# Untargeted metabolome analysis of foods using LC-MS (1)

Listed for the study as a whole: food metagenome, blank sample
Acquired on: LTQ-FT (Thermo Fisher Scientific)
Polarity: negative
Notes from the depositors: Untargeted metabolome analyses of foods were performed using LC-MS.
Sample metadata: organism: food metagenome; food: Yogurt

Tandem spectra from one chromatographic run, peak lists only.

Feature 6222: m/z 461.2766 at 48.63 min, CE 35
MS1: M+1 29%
242.088	100%
243.173	12%
329.343	7%
330.284	5%
373.406	5%

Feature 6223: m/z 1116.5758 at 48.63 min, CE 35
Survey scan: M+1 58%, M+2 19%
1056.670	9%
1086.535	100%
1098.469	13%

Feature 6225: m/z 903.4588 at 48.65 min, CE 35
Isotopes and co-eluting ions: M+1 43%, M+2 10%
374.258	20%
375.259	15%
489.267	7%
490.344	9%
527.373	9%
528.328	10%
734.448	9%
738.665	4%
739.414	10%
842.543	6%
886.476	100%
887.475	34%

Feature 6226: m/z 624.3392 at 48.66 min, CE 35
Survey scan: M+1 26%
180.049	27%
234.119	93%
293.180	25%
329.282	12%
347.220	30%
362.385	18%
399.253	11%
406.311	45%
492.368	100%
493.484	10%
518.464	28%
536.372	11%
553.519	13%
580.565	40%

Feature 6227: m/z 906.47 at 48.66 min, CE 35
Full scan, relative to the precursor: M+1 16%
374.225	17%
375.238	15%
376.328	10%
490.291	6%
491.388	7%
528.382	9%
529.478	11%
735.565	11%
739.386	5%
740.457	11%
843.555	5%
862.495	5%
887.475	100%
888.517	43%

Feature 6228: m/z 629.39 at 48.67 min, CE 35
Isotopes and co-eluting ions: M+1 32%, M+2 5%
315.225	4%
569.589	6%
581.529	4%
599.452	100%
611.482	18%

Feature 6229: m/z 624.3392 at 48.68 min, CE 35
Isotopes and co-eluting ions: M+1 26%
180.095	31%
234.122	100%
293.306	33%
347.249	19%
362.366	16%
399.370	18%
406.344	52%
492.369	66%
493.503	32%
518.396	21%
536.341	14%
553.445	15%
580.470	35%
581.457	14%

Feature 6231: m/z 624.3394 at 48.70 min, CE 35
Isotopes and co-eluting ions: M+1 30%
180.087	12%
234.135	93%
242.149	14%
293.219	28%
311.386	8%
347.356	24%
362.400	14%
399.416	15%
406.275	47%
492.462	100%
518.386	13%
536.474	9%
553.395	19%
580.485	42%

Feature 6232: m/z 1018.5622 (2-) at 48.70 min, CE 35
653.902	20%
696.324	14%
768.794	20%
878.494	26%
921.575	26%
928.386	90%
980.551	22%
983.505	25%
988.202	100%
995.603	60%
997.070	22%
1000.445	28%
1959.360	22%
1970.044	18%

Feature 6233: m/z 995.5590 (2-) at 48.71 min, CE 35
439.457	28%
710.756	22%
784.765	42%
793.865	61%
823.801	33%
832.760	92%
849.248	40%
974.807	100%
975.685	28%
987.210	28%
1458.852	21%
1551.797	24%
1552.740	28%
1569.795	26%

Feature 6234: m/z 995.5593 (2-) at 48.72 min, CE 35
439.411	26%
701.854	17%
710.617	17%
784.750	75%
793.752	70%
823.839	31%
832.730	75%
849.294	30%
974.887	100%
1458.831	30%
1551.772	25%
1552.814	23%
1569.876	34%
1570.955	17%

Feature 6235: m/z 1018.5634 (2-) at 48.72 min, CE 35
656.961	19%
888.537	19%
930.128	19%
951.746	21%
965.555	30%
987.222	100%
988.800	41%
995.198	11%
996.799	12%
1001.258	18%
1009.149	10%
1880.900	14%
1979.687	93%
1994.127	11%

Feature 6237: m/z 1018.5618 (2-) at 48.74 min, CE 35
782.973	7%
928.381	7%
965.657	13%
987.997	5%
996.505	14%
1000.281	11%
1001.261	8%
1009.633	6%
1899.046	100%

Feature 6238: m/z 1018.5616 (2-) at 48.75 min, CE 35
533.056	8%
682.594	13%
717.853	8%
785.608	15%
845.742	10%
917.681	9%
975.040	8%
978.217	31%
987.380	100%
988.499	83%
994.994	8%
1000.679	35%
1008.259	13%
1998.116	7%

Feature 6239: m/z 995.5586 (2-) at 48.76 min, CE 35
439.425	30%
775.867	20%
784.734	72%
793.850	78%
823.774	26%
832.741	100%
974.565	47%
975.309	85%
987.097	28%
1458.877	23%
1551.804	31%
1552.853	21%
1569.935	29%
1570.861	25%

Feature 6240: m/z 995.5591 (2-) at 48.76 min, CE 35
439.470	23%
775.757	18%
784.727	59%
793.590	40%
794.243	21%
823.827	25%
832.705	91%
849.156	20%
974.803	100%
1458.862	21%
1551.765	22%
1552.867	23%
1569.814	18%
1570.893	19%

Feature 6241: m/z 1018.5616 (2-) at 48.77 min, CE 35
641.385	4%
718.572	10%
975.630	6%
995.295	6%
997.285	100%
1001.140	14%
1507.936	7%
1835.534	5%
1970.255	10%
1987.926	8%

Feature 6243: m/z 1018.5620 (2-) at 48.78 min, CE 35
1986.800	100%
1996.162	32%

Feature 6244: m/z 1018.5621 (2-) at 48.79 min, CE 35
645.606	10%
966.972	32%
986.415	69%
1845.015	23%
1874.061	21%
1934.480	100%
1952.097	15%
1991.519	23%

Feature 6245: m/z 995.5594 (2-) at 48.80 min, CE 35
439.431	28%
710.769	24%
784.824	55%
785.698	20%
793.715	60%
823.801	31%
832.677	85%
974.778	100%
975.655	29%
987.338	24%
1458.971	22%
1552.733	19%
1569.831	29%
1570.903	27%

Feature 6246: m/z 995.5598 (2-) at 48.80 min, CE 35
439.429	33%
710.661	24%
784.700	58%
793.689	75%
823.800	37%
832.541	75%
833.146	39%
849.286	39%
974.794	100%
987.321	20%
1458.939	33%
1551.845	33%
1569.746	35%
1570.864	28%

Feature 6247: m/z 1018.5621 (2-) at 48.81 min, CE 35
549.615	17%
970.731	25%
979.140	63%
989.696	58%
997.518	50%
1001.414	8%
1851.939	18%
1900.325	11%
1941.056	9%
1985.578	15%
1988.654	100%
1993.701	35%
1997.676	12%
1999.081	14%

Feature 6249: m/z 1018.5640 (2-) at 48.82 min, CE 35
456.600	10%
512.355	15%
642.552	11%
733.536	30%
746.355	22%
841.581	17%
848.496	100%
901.720	34%
974.612	10%
997.221	33%
1358.852	15%
1790.615	13%
1815.814	11%
1870.155	10%

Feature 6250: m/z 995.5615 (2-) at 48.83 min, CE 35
439.314	33%
784.639	30%
785.315	31%
793.798	59%
823.803	25%
832.706	80%
833.605	26%
849.255	27%
974.866	100%
987.258	50%
1458.807	23%
1551.767	35%
1552.837	23%
1569.831	33%

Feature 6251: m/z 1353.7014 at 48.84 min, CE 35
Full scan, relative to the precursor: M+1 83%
960.445	5%
977.519	5%
978.491	4%
1050.636	5%
1171.625	5%
1188.612	14%
1197.628	6%
1293.592	4%
1311.716	30%
1318.618	12%
1335.754	34%
1336.668	100%

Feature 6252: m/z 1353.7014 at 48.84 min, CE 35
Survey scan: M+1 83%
733.490	4%
978.669	6%
1171.625	4%
1188.613	11%
1189.586	5%
1197.569	5%
1293.730	5%
1311.682	29%
1312.765	17%
1318.626	8%
1319.631	8%
1335.737	30%
1336.678	100%
1337.658	55%

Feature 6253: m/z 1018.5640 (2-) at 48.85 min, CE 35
481.252	25%
775.679	24%
817.233	24%
835.558	46%
873.632	53%
943.680	21%
953.005	36%
958.725	38%
989.698	40%
997.606	24%
1256.664	100%
1970.971	24%
1987.285	26%
1997.372	48%

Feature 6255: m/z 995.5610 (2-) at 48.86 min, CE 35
439.380	27%
784.814	53%
785.751	25%
793.554	33%
794.205	34%
823.849	25%
832.759	100%
974.518	47%
975.305	66%
987.401	41%
1458.832	18%
1551.759	24%
1552.780	19%
1569.865	21%

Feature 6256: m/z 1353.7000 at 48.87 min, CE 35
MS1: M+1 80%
977.574	5%
1050.639	5%
1171.499	4%
1188.686	11%
1197.630	6%
1293.730	5%
1311.738	31%
1318.598	11%
1335.777	30%
1336.661	100%

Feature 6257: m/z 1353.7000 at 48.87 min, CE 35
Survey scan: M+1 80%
977.586	4%
978.613	5%
1171.547	5%
1188.609	12%
1189.631	5%
1197.531	6%
1293.635	4%
1311.626	27%
1312.699	13%
1318.715	9%
1319.681	6%
1335.748	31%
1336.692	100%
1337.754	50%
